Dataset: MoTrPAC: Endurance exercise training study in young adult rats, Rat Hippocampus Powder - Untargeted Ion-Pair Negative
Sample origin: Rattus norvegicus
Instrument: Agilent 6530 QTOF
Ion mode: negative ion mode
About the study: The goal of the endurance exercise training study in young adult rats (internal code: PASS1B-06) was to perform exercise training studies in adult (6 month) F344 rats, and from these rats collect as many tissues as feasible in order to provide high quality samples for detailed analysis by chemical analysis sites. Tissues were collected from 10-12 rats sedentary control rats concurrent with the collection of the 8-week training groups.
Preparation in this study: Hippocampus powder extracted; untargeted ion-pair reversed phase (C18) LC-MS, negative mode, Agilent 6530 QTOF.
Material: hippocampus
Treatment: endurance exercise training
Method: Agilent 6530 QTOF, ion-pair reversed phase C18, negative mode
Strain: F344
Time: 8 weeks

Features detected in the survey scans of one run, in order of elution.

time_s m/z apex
122 982.993 1.2e3
122 508.940 1.2e3
123 397.006 3.6e3
123 490.977 2.1e3
123 1038.933 1.6e3
123 315.003 1.5e3
123 590.943 1.3e3
124 293.052 3.6e3
124 234.957 2.8e3
124 234.973 2.4e3
124 479.007 2.3e3
124 496.979 2.0e3
124 332.976 1.8e3
124 572.968 1.8e3
124 146.967 1.6e3
124 408.990 1.5e3
124 672.945 1.2e3
124 674.942 1.2e3
125 463.014 2.7e3
125 451.038 2.3e3
125 250.972 2.1e3
125 539.007 2.1e3
125 381.010 2.0e3
125 375.021 1.6e3
125 498.978 1.5e3
125 592.940 1.5e3
125 574.956 1.5e3
125 416.978 1.4e3
125 654.965 1.2e3
126 556.972 2.7e3
126 299.006 1.6e3
126 620.998 1.5e3
126 562.987 1.3e3
129 982.018 1.9e3
129 338.086 1.4e3
131 409.129 2.8e3
131 250.952 2.6e3
131 530.184 2.2e3
131 415.148 2.1e3
131 383.125 2.0e3
131 338.056 1.9e3
131 459.116 1.8e3
131 405.103 1.6e3
131 513.113 1.3e3
131 509.104 1.2e3
132 333.143 3.9e3
132 283.164 3.0e3
132 491.134 3.0e3
132 568.225 2.2e3
132 480.202 2.2e3
132 486.221 2.2e3
132 580.166 1.7e3
132 497.151 1.6e3
132 536.205 1.5e3
132 639.298 1.3e3
132 594.232 1.3e3
132 783.217 1.2e3
133 562.206 1.8e3
133 547.149 1.4e3
133 464.037 1.2e3
133 683.261 1.2e3
133 528.067 1.1e3
134 551.135 1.4e3
134 236.003 1.4e3
134 467.046 1.3e3
135 325.042 2.0e3
135 215.065 1.7e3
135 304.103 1.6e3
135 501.141 1.6e3
135 570.139 1.1e3
137 452.083 2.8e3
138 470.055 2.1e3
138 458.105 1.2e3
138 692.071 1.1e3
139 546.041 1.6e3
139 610.058 1.5e3
139 616.084 1.4e3
140 424.136 3.5e3
140 529.176 2.5e3
140 212.091 2.4e3
140 288.076 1.9e3
140 605.158 1.8e3
140 395.096 1.7e3
140 617.114 1.5e3
140 388.052 1.2e3
140 620.127 1.2e3
141 534.077 2.0e3
141 576.158 1.4e3
141 646.175 1.4e3
141 570.008 1.3e3
141 535.109 1.3e3
141 461.121 1.2e3
141 453.193 1.1e3
142 365.169 3.8e3
142 130.088 3.7e3
142 589.319 3.5e3
142 696.275 3.2e3
142 594.230 2.7e3
142 555.236 2.6e3
142 541.129 2.4e3
